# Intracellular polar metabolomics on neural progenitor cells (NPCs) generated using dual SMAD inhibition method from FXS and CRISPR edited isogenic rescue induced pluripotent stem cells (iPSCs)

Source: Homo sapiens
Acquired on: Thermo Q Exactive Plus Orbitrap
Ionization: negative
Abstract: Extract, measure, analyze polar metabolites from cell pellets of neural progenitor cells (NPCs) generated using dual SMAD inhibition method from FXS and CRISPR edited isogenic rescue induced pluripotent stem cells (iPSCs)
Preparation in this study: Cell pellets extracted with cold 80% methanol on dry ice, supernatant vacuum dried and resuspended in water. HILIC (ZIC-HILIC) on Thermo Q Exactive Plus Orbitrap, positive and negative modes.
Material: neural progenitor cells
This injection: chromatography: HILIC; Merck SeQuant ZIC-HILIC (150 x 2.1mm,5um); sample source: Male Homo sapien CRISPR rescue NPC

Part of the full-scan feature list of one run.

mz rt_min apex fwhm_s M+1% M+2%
132.019 6.77 1.4e5 6 - -
199.062 6.77 1.4e5 17 - -
146.054 6.77 1.4e5 7 - -
211.073 6.77 1.3e5 9 - -
89.013 6.77 1.3e5 9 - -
354.083 6.77 1.2e5 13 13 -
163.039 6.77 1.2e5 16 - -
205.072 6.77 1.2e5 6 - -
199.073 6.77 1.1e5 7 - -
135.019 6.77 1.0e5 16 - -
367.118 6.77 1.0e5 34 - -
432.010 6.77 1.0e5 14 - -
142.040 6.77 9.8e4 6 - -
135.067 6.77 9.8e4 6 - -
213.078 6.77 9.3e4 26 - -
177.041 6.77 9.2e4 20 - -
212.057 6.77 8.8e4 14 - -
162.030 6.77 8.7e4 6 - -
258.099 6.77 8.2e4 9 - -
218.068 6.77 8.1e4 7 - -
178.072 6.77 7.9e4 14 - -
188.093 6.77 7.4e4 7 - -
383.123 6.77 2.5e5 10 21 -
151.060 6.79 6.8e5 13 - -
121.028 6.79 2.6e5 100 - -
202.048 6.79 2.3e5 14 - -
136.039 6.79 9.9e4 54 - -
259.130 6.79 9.8e4 20 - -
114.935 6.79 9.5e4 26 - -
141.066 6.79 9.2e4 57 - -
156.066 6.79 8.0e4 20 - -
115.051 6.79 7.4e4 10 - -
80.964 6.82 6.8e5 89 - -
71.012 6.82 5.8e5 30 - -
149.044 6.82 5.4e5 23 - -
94.976 6.82 1.5e5 11 - -
170.081 6.82 1.0e5 24 - -
185.111 6.82 1.0e5 50 - -
222.044 6.82 1.5e5 20 - -
174.954 6.84 7.2e5 70 - -
174.040 6.84 1.6e5 24 - -
94.991 6.84 8.2e4 10 - -
172.949 6.84 8.1e4 21 - -
100.003 6.87 9.4e4 13 - -
150.055 6.87 8.1e4 27 - -
107.049 6.87 7.5e4 11 - -
155.035 6.89 1.2e5 7 - -
176.046 6.89 8.8e4 13 - -
133.051 6.91 6.0e5 9 - -
152.001 6.91 5.2e5 67 - -
110.043 6.91 1.0e5 7 - -
146.054 6.91 9.6e4 17 - -
152.034 6.91 8.7e4 87 - -
120.065 6.94 5.7e5 100 - -
310.902 6.94 5.6e5 63 - -
156.943 6.94 3.3e5 72 - -
341.109 6.94 3.3e5 92 16 4
96.984 6.94 2.3e5 111 - -
94.003 6.94 1.9e5 6 - -
178.061 6.94 1.8e5 17 - -
161.082 6.94 1.8e5 14 - -
124.006 6.94 1.2e5 62 - -
132.019 6.94 1.2e5 20 - -
205.072 6.94 1.1e5 13 - -
142.040 6.94 1.1e5 17 - -
185.046 6.94 1.1e5 13 - -
137.046 6.94 1.0e5 6 - -
140.045 6.94 9.9e4 6 - -
107.037 6.94 9.3e4 6 - -
94.040 6.94 9.1e4 6 - -
188.093 6.94 8.6e4 10 - -
118.004 6.94 8.2e4 7 - -
154.086 6.94 7.8e4 52 - -
162.030 6.94 7.3e4 11 - -
93.045 6.94 7.2e4 6 - -
216.099 6.96 2.4e5 17 - -
253.086 6.96 1.8e5 13 7 -
245.043 6.96 1.2e5 14 - -
144.066 6.96 1.1e5 83 - -
126.055 6.96 1.1e5 90 - -
102.018 6.96 9.8e4 40 - -
134.959 6.96 9.7e4 29 - -
94.992 6.96 9.5e4 14 - -
215.056 6.96 7.7e4 10 - -
134.972 6.96 7.7e4 14 - -
170.082 6.96 7.7e4 7 - -
146.974 6.96 7.4e4 13 - -
106.980 6.98 6.2e5 40 - -
189.040 6.98 9.0e4 20 - -
96.976 7.01 8.5e5 126 - -
91.029 7.01 7.6e5 9 - -
133.051 7.01 6.4e5 6 - -
77.968 7.01 4.3e5 127 - -
211.073 7.01 1.5e5 20 - -
169.051 7.01 1.2e5 17 - -
135.066 7.01 1.2e5 20 - -
158.035 7.01 1.1e5 13 - -
147.055 7.01 1.1e5 74 - -
149.035 7.01 9.9e4 6 - -
137.986 7.01 9.3e4 40 - -
144.029 7.01 7.3e4 9 - -
157.030 7.01 7.2e4 6 - -
206.030 7.03 5.2e5 26 - -
88.003 7.03 2.9e5 26 - -
165.018 7.03 1.5e5 60 - -
205.159 7.03 1.3e5 107 - -
99.044 7.03 1.3e5 99 - -
79.956 7.03 1.2e5 17 - -
170.046 7.03 7.5e4 19 - -
90.970 7.06 2.7e5 96 - -
137.035 7.06 2.1e5 9 - -
209.030 7.06 1.7e5 51 - -
139.039 7.06 1.1e5 57 - -
100.003 7.06 8.4e4 6 - -
348.087 7.06 7.2e4 13 14 -
369.099 7.08 1.2e5 11 34 -
181.050 7.08 7.3e4 9 - -
154.086 7.08 7.2e4 6 - -
148.990 7.10 2.2e5 11 - -
162.040 7.10 1.1e5 21 - -
179.034 7.10 9.9e4 67 - -
91.029 7.13 8.6e5 9 - -
133.050 7.13 5.4e5 11 - -
74.992 7.13 2.7e5 60 - -
361.008 7.13 1.4e5 11 - -
171.077 7.13 1.4e5 23 - -
378.134 7.13 1.3e5 10 - -
135.019 7.13 1.2e5 10 - -
254.698 7.13 1.2e5 3 - -
176.082 7.13 9.6e4 11 - -
133.991 7.13 9.2e4 67 - -
221.012 7.13 8.4e4 11 - -
239.003 7.13 1.3e5 13 - -
243.062 7.15 2.7e5 17 - -
199.170 7.15 2.0e5 110 - -
367.105 7.15 1.8e5 10 15 -
808.120 7.15 1.8e5 14 - -
200.057 7.15 1.4e5 31 - -
100.984 7.15 1.2e5 92 - -
151.039 7.15 1.2e5 107 - -
383.114 7.15 9.7e4 12 - -
290.088 7.16 3.9e5 11 12 -
327.057 7.18 4.9e5 13 15 -
403.556 7.18 3.3e5 13 28 -
386.973 7.18 1.8e5 16 13 8
315.094 7.18 1.4e5 9 6 -
94.982 7.18 1.4e5 20 - -
308.995 7.18 9.8e4 17 - -
322.083 7.18 7.2e4 10 - -
323.079 7.18 2.4e5 9 10 -
123.901 7.20 2.7e5 24 - -
94.976 7.20 1.4e5 7 - -
125.899 7.20 8.9e4 6 - -
196.074 7.22 2.4e5 11 - -
155.009 7.22 9.0e4 11 - -
114.027 7.22 8.6e4 23 - -
134.041 7.22 8.2e4 9 - -
139.003 7.22 7.5e4 20 - -
132.867 7.25 6.9e5 6 - -
260.980 7.25 1.6e5 12 - -
167.034 7.25 7.9e4 10 - -
133.051 7.27 5.6e5 7 - -
183.067 7.27 2.0e5 17 - -
108.038 7.27 1.5e5 17 - -
255.822 7.27 4.5e5 4 - -
297.823 7.27 8.8e4 5 - -
257.819 7.29 4.3e5 4 - -
258.982 7.29 2.0e5 10 - -
259.816 7.29 1.5e5 5 - -
78.958 7.29 1.1e5 34 - -
221.842 7.29 8.5e4 4 - -
226.987 7.29 8.5e4 6 - -
299.820 7.29 7.3e4 4 - -
272.944 7.32 5.9e5 9 7 -
211.001 7.32 2.1e5 16 - -
171.831 7.32 1.9e5 14 - -
227.005 7.32 1.3e5 3 - -
270.946 7.32 6.0e5 10 - -
330.862 7.32 1.5e5 10 14 100
199.804 7.34 6.8e5 11 - -
169.833 7.34 3.6e5 16 - -
252.884 7.34 3.4e5 9 - -
146.054 7.34 1.5e5 13 - -
199.061 7.34 1.3e5 13 - -
171.102 7.34 1.2e5 103 - -
110.043 7.34 1.0e5 11 - -
147.055 7.34 8.5e4 7 - -
254.882 7.37 3.8e5 9 - -
167.836 7.37 3.2e5 11 - -
188.057 7.37 1.8e5 16 - -
169.051 7.37 1.4e5 13 - -
168.835 7.37 1.2e5 14 - -
172.829 7.37 1.1e5 9 - -
252.100 7.37 9.9e4 9 - -
193.815 7.37 9.5e4 7 - -
267.100 7.37 9.0e4 9 - -
220.083 7.37 8.9e4 6 - -
283.030 7.37 1.2e5 10 - -
257.939 7.37 8.6e4 19 - -
228.009 7.39 5.8e5 12 11 -
136.862 7.39 3.7e5 34 - -
174.012 7.39 3.2e5 17 - -
136.890 7.39 2.1e5 30 - -
170.832 7.39 2.1e5 14 - -
305.045 7.39 2.0e5 9 12 -
201.801 7.39 1.5e5 11 - -
303.002 7.39 1.2e5 9 - -
161.008 7.39 1.1e5 9 - -
120.011 7.39 1.0e5 11 - -
369.121 7.39 8.2e4 7 - -
325.095 7.39 1.7e5 7 11 -
307.067 7.39 1.4e5 9 - -
328.169 7.39 1.1e5 10 16 52
159.067 7.41 8.6e5 16 - -
175.062 7.41 8.2e5 9 - -
147.067 7.41 7.4e5 11 - -
107.024 7.41 6.9e5 9 - -
150.066 7.41 6.9e5 16 - -
186.078 7.41 6.6e5 16 - -
124.050 7.41 6.3e5 10 - -
262.996 7.41 5.8e5 7 - -
260.998 7.41 5.7e5 7 - -
110.035 7.41 5.4e5 11 - -
108.019 7.41 5.4e5 14 - -
81.044 7.41 5.3e5 17 - -
82.040 7.41 5.1e5 16 - -
162.066 7.41 5.0e5 16 - -
172.062 7.41 4.8e5 16 - -
149.046 7.41 4.5e5 9 - -
189.077 7.41 4.4e5 17 - -
95.024 7.41 4.3e5 14 - -
160.051 7.41 4.3e5 10 - -
202.073 7.41 4.3e5 14 - -
125.034 7.41 4.2e5 17 - -
175.024 7.41 4.2e5 11 - -
177.077 7.41 4.0e5 17 - -
187.062 7.41 3.8e5 16 - -
173.082 7.41 3.5e5 17 - -
146.035 7.41 3.5e5 16 - -
213.089 7.41 3.1e5 17 - -
116.024 7.41 3.0e5 11 - -
225.089 7.41 2.9e5 4 6 -
163.024 7.41 2.8e5 10 - -
164.046 7.41 2.8e5 10 - -
210.078 7.41 2.8e5 17 - -
138.066 7.41 2.7e5 16 - -
119.024 7.41 2.7e5 17 - -
201.077 7.41 2.6e5 16 - -
133.040 7.41 2.6e5 17 - -
228.089 7.41 2.6e5 9 6 -
152.045 7.41 2.5e5 16 - -
212.094 7.41 2.5e5 16 - -
166.061 7.41 2.5e5 9 - -
120.019 7.41 2.5e5 10 - -
160.062 7.41 2.4e5 10 - -
191.056 7.41 2.4e5 10 - -
200.093 7.41 2.3e5 11 - -
119.060 7.41 2.1e5 14 - -
243.100 7.41 2.1e5 7 - -
162.077 7.41 2.1e5 14 - -
239.003 7.41 2.1e5 7 - -
123.019 7.41 2.1e5 17 - -
150.030 7.41 2.0e5 16 - -
161.082 7.41 2.0e5 16 - -
139.050 7.41 2.0e5 11 - -
96.055 7.41 2.0e5 16 - -
178.061 7.41 1.9e5 11 - -
96.008 7.41 1.9e5 14 - -
138.030 7.41 1.9e5 10 - -
174.066 7.41 1.9e5 16 - -
108.055 7.41 1.8e5 16 - -
151.061 7.41 1.8e5 10 - -
211.073 7.41 1.8e5 16 - -
204.088 7.41 1.7e5 19 - -
176.046 7.41 1.7e5 10 - -
140.045 7.41 1.7e5 13 - -
205.072 7.41 1.6e5 16 - -
259.059 7.41 1.6e5 7 - -
191.093 7.41 1.6e5 16 - -
255.100 7.41 1.4e5 9 - -
269.116 7.41 1.4e5 4 - -
158.071 7.41 1.4e5 16 - -
229.084 7.41 1.4e5 7 - -
137.046 7.41 1.3e5 11 - -
224.094 7.41 1.3e5 8 - -
142.040 7.41 1.3e5 16 - -
118.003 7.41 1.3e5 17 - -
241.084 7.41 1.3e5 13 - -
112.011 7.41 1.3e5 17 - -
242.104 7.41 1.3e5 10 - -
230.104 7.41 1.2e5 10 - -
162.030 7.41 1.2e5 19 - -
153.030 7.41 1.1e5 19 - -
192.051 7.41 1.1e5 7 - -
177.041 7.41 1.1e5 10 - -
251.105 7.41 1.0e5 9 - -
209.030 7.41 1.0e5 10 - -
137.071 7.41 1.0e5 17 - -
178.072 7.41 1.0e5 14 - -
231.100 7.41 9.1e4 4 - -
252.055 7.41 9.0e4 10 - -
234.099 7.41 8.7e4 4 - -
257.115 7.41 8.7e4 17 - -
258.099 7.41 8.4e4 4 - -
155.045 7.41 8.1e4 7 - -
215.056 7.41 7.4e4 7 - -
264.100 7.41 7.3e4 9 - -
371.137 7.42 3.8e5 10 28 -
370.140 7.42 8.9e4 11 - -
163.839 7.44 7.3e5 24 - -
166.834 7.44 4.5e5 21 - -
203.093 7.44 1.6e5 16 - -
156.056 7.44 1.5e5 11 - -
199.073 7.44 1.1e5 11 - -
293.055 7.44 8.8e4 10 - -
230.904 7.44 8.8e4 13 - -
129.892 7.46 8.0e5 6 - -
363.023 7.46 7.3e5 13 15 5
165.836 7.46 6.9e5 23 - -
168.831 7.46 2.3e5 19 - -
418.112 7.46 1.9e5 13 - -
138.874 7.46 1.7e5 11 - -
295.026 7.46 1.1e5 10 - -
338.966 7.46 9.9e4 11 - -
362.027 7.49 1.9e5 15 - -
150.041 7.49 1.4e5 167 - -
136.876 7.49 1.4e5 11 - -
302.989 7.49 1.1e5 9 - -
150.886 7.49 9.1e4 10 - -
249.024 7.49 8.9e4 11 - -
420.109 7.49 8.8e4 10 - -
267.035 7.49 2.2e5 13 - -
286.047 7.49 1.9e5 9 - -
223.028 7.49 1.0e5 16 - -
475.111 7.49 8.1e4 9 - -
207.068 7.51 2.5e5 16 - -
268.801 7.51 7.7e4 19 - -
406.902 7.53 7.7e5 15 20 15
320.092 7.53 4.0e5 9 - -
217.039 7.53 2.3e5 10 - -
441.000 7.53 1.5e5 14 27 10
183.075 7.53 1.4e5 11 - -
348.087 7.53 1.3e5 12 - -
134.882 7.56 8.2e5 14 - -
199.062 7.56 9.2e4 6 - -
288.916 7.56 8.3e4 9 - -
107.037 7.56 8.1e4 6 - -
246.057 7.58 7.7e5 19 - -
94.003 7.58 1.5e5 4 - -
234.929 7.58 1.5e5 14 - -
123.019 7.58 1.3e5 7 - -
126.902 7.58 1.3e5 14 - -
286.880 7.58 1.1e5 10 - -
137.939 7.58 1.0e5 9 - -
166.050 7.58 9.1e4 10 - -
484.880 7.58 9.0e4 13 - -
235.921 7.58 8.9e4 13 - -
333.915 7.58 7.7e4 14 - -
144.065 7.58 7.6e4 7 - -
146.866 7.60 7.5e5 14 - -
144.869 7.60 6.7e5 16 - -
377.086 7.60 6.5e5 13 12 28
148.863 7.60 2.8e5 14 - -
248.054 7.60 2.7e5 16 - -
399.144 7.60 2.2e5 11 19 -
112.922 7.60 2.0e5 16 - -
371.868 7.60 1.8e5 10 - -
174.954 7.60 1.5e5 17 - -
144.029 7.60 1.2e5 26 - -
192.889 7.60 1.2e5 9 - -
352.858 7.60 1.1e5 9 18 -
210.939 7.60 7.8e4 13 - -
508.813 7.61 1.4e5 9 33 27
305.067 7.61 8.3e4 17 - -
197.022 7.63 6.7e5 14 - -
306.077 7.63 4.9e5 13 13 6
326.065 7.63 3.9e5 10 13 30
78.958 7.63 3.2e5 14 - -
321.049 7.63 2.9e5 10 - -
311.902 7.63 2.6e5 11 - -
196.064 7.63 2.5e5 14 - -
442.867 7.63 2.1e5 11 28 50
199.019 7.63 2.1e5 17 - -
312.899 7.63 1.7e5 11 24 -
293.891 7.63 1.7e5 12 12 -
174.946 7.63 1.5e5 11 - -
197.957 7.63 1.5e5 9 - -
372.865 7.63 1.3e5 10 17 -
412.825 7.63 9.3e4 9 35 26
139.039 7.63 7.8e4 7 - -
116.006 7.63 7.7e4 7 - -
370.869 7.63 6.9e5 11 - -
346.879 7.63 3.1e5 10 21 43
303.070 7.63 2.7e5 14 - -
430.836 7.63 2.0e5 9 30 24
424.856 7.63 1.0e5 13 - -
278.929 7.63 8.0e4 14 - -
550.769 7.63 7.8e4 9 - -
133.051 7.65 8.0e5 16 - -
287.912 7.65 7.5e5 15 14 43
